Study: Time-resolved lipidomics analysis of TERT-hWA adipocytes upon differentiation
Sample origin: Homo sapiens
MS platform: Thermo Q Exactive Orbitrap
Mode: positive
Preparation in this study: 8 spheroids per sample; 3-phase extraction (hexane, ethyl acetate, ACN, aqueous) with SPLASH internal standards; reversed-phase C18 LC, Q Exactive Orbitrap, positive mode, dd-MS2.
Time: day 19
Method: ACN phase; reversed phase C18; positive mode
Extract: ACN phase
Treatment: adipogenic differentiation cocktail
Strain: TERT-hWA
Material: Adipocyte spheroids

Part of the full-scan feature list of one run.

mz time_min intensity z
546.8322 7.51 1.2e5 -
548.4684 7.51 1.1e5 -
859.6072 7.51 1.0e5 1
548.8292 7.51 7.3e4 -
766.7795 7.51 4.3e4 -
774.5645 7.51 4.0e4 -
427.8473 7.51 3.5e4 -
253.2162 7.51 3.0e4 -
316.2851 7.51 2.9e4 -
672.7787 7.51 2.8e4 -
760.8234 7.55 1.3e5 -
558.8579 7.55 8.8e4 -
583.8802 7.55 7.3e4 -
376.3790 7.55 5.2e4 -
400.9037 7.55 4.0e4 -
563.3707 7.55 3.0e4 -
289.1794 7.55 2.7e4 -
605.4763 7.60 9.8e4 -
571.3793 7.60 5.8e4 -
375.0669 7.60 4.0e4 -
469.3649 7.60 3.5e4 -
954.7580 7.60 3.3e4 -
316.1758 7.60 3.1e4 -
326.2692 7.60 2.9e4 -
635.8794 7.60 2.6e4 -
472.4381 7.64 5.8e4 -
462.1473 7.64 4.7e4 -
709.8260 7.64 4.4e4 -
974.8151 7.64 2.9e4 -
290.2331 7.64 2.7e4 -
886.7699 7.68 3.4e4 -
427.3802 7.68 3.2e4 -
340.2121 7.68 2.9e4 -
319.2848 7.68 2.8e4 -
367.1735 7.68 2.6e4 -
614.8196 7.73 9.2e4 -
373.0699 7.73 3.9e4 -
476.9060 7.73 3.0e4 -
478.8446 7.77 1.2e5 -
778.5395 7.77 1.1e5 1
828.8110 7.77 7.8e4 -
776.8080 7.77 5.0e4 -
549.4717 7.77 4.4e4 -
307.1905 7.77 4.0e4 -
834.7665 7.77 3.2e4 -
297.1313 7.77 2.5e4 -
437.8757 7.82 8.2e4 -
896.7986 7.82 5.9e4 -
764.5451 7.82 5.0e4 -
538.8006 7.82 3.6e4 -
402.8250 7.82 3.6e4 -
753.6140 7.82 2.9e4 -
252.1810 7.82 2.8e4 -
728.5236 7.86 7.5e4 -
514.8764 7.86 4.1e4 -
377.3271 7.86 3.1e4 -
499.3193 7.95 1.2e5 1
589.3899 7.95 1.1e5 -
575.5045 7.95 1.0e5 -
857.5168 7.95 9.0e4 -
328.2486 7.95 3.0e4 -
853.4827 7.99 1.6e5 1
463.3196 7.99 8.3e4 1
835.5349 7.99 7.3e4 -
448.4369 7.99 5.5e4 -
374.2542 7.99 2.9e4 -
330.1914 7.99 2.9e4 -
618.4507 8.04 8.6e4 -
337.2351 8.04 3.4e4 -
283.1906 8.04 3.1e4 -
259.2056 8.04 3.0e4 -
902.5768 8.08 1.1e5 -
326.2542 8.08 2.9e4 -
279.1802 8.08 2.5e4 -
662.5129 8.13 3.9e4 -
290.1602 8.13 3.0e4 -
460.3068 8.13 2.9e4 -
804.5547 8.17 1.7e5 1
265.1433 8.17 3.1e4 -
330.1705 8.17 3.0e4 -
544.4583 8.22 1.8e5 1
778.4617 8.22 1.0e5 1
537.3565 8.22 9.1e4 1
760.5138 8.22 5.3e4 -
756.4799 8.26 1.6e5 1
686.1830 8.26 1.2e5 1
800.4434 8.26 6.0e4 -
784.5142 8.26 4.8e4 -
283.1156 8.26 2.8e4 -
536.8790 8.26 2.5e4 -
393.3397 8.30 5.4e4 -
350.9876 8.30 3.7e4 -
563.8220 8.30 2.7e4 -
490.3933 8.35 1.9e5 1
654.2479 8.35 1.6e5 1
378.9009 8.35 6.5e4 -
762.8211 8.35 4.1e4 -
327.1785 8.35 3.6e4 -
445.3355 8.35 3.6e4 -
964.7867 8.39 3.3e4 -
381.3417 8.39 2.6e4 -
257.0998 8.39 2.5e4 -
497.3612 8.44 5.1e4 -
475.3792 8.44 4.8e4 -
371.1015 8.44 3.3e4 -
431.2387 8.44 3.0e4 -
352.1031 8.44 3.0e4 -
317.1362 8.44 2.6e4 -
404.2651 8.48 3.3e4 -
576.4662 8.53 1.3e5 -
258.1704 8.53 3.8e4 -
697.5266 8.53 3.6e4 -
252.1812 8.53 2.8e4 -
385.1542 8.53 2.8e4 -
754.5285 8.57 1.4e5 -
724.5079 8.57 9.6e4 1
569.3855 8.57 6.3e4 -
679.4500 8.57 5.5e4 -
694.8333 8.57 5.3e4 -
696.4763 8.57 4.8e4 -
271.1534 8.57 3.2e4 -
381.1891 8.57 3.0e4 -
283.1756 8.57 2.7e4 -
806.5704 8.61 1.1e5 1
730.6069 8.61 1.1e5 1
888.4961 8.61 5.7e4 -
704.5870 8.61 4.3e4 -
956.4833 8.61 3.4e4 -
259.1523 8.61 2.7e4 -
300.1810 8.66 4.6e4 -
794.4921 8.70 1.1e5 1
768.4952 8.70 6.1e4 -
704.4592 8.70 4.0e4 -
723.5425 8.70 3.7e4 -
308.2074 8.70 3.0e4 -
563.3702 8.70 2.9e4 -
854.5134 8.75 1.7e5 1
732.4565 8.75 1.6e5 -
787.6198 8.75 1.2e5 -
922.5011 8.75 1.1e5 -
738.5068 8.75 1.0e5 -
874.5575 8.75 9.6e4 1
800.4438 8.75 8.2e4 -
633.5077 8.75 7.9e4 -
990.4885 8.75 6.8e4 -
844.4840 8.75 6.4e4 -
763.5377 8.75 5.6e4 -
404.4102 8.75 4.2e4 -
327.3818 8.75 3.2e4 -
408.2603 8.75 3.0e4 -
778.5378 8.79 6.7e4 -
777.5393 8.79 6.0e4 -
251.1643 8.79 4.2e4 -
339.2892 8.79 4.2e4 -
414.3132 8.79 3.8e4 -
276.2174 8.79 3.7e4 -
313.2359 8.79 3.7e4 -
393.2879 8.84 4.4e4 -
672.5259 8.84 3.7e4 -
399.2506 8.84 3.5e4 -
392.2655 8.84 3.5e4 -
292.2121 8.84 3.4e4 -
259.2055 8.84 3.3e4 -
268.1548 8.88 4.8e4 -
328.2486 8.88 3.2e4 -
792.5765 8.92 1.1e5 1
878.5764 8.92 8.2e4 -
481.4737 8.92 7.4e4 -
253.1426 8.92 4.0e4 -
404.2649 8.92 3.7e4 -
309.2836 8.97 3.3e4 -
312.2304 8.97 3.3e4 -
440.8700 8.97 2.9e4 -
906.8275 9.01 5.0e4 -
380.2800 9.01 4.1e4 -
330.2281 9.01 3.4e4 -
499.2894 9.06 5.7e4 -
295.1156 9.06 3.6e4 -
603.5358 9.10 5.2e4 -
793.5413 9.10 4.7e4 -
283.1157 9.10 3.3e4 -
431.2387 9.10 3.0e4 -
949.5013 9.15 9.3e4 -
299.1470 9.15 5.2e4 -
803.5426 9.15 4.3e4 -
399.1785 9.15 4.1e4 -
281.1365 9.15 2.9e4 -
257.1368 9.19 3.1e4 -
924.2715 9.24 1.5e5 1
904.5923 9.24 1.4e5 -
745.5583 9.24 6.3e4 -
349.0606 9.24 4.8e4 -
283.1525 9.24 4.7e4 -
376.2335 9.24 4.6e4 -
402.8251 9.24 3.4e4 -
641.8385 9.28 4.7e4 -
629.3723 9.28 4.1e4 -
560.4235 9.28 3.7e4 -
974.8142 9.28 3.2e4 -
316.1757 9.28 3.0e4 -
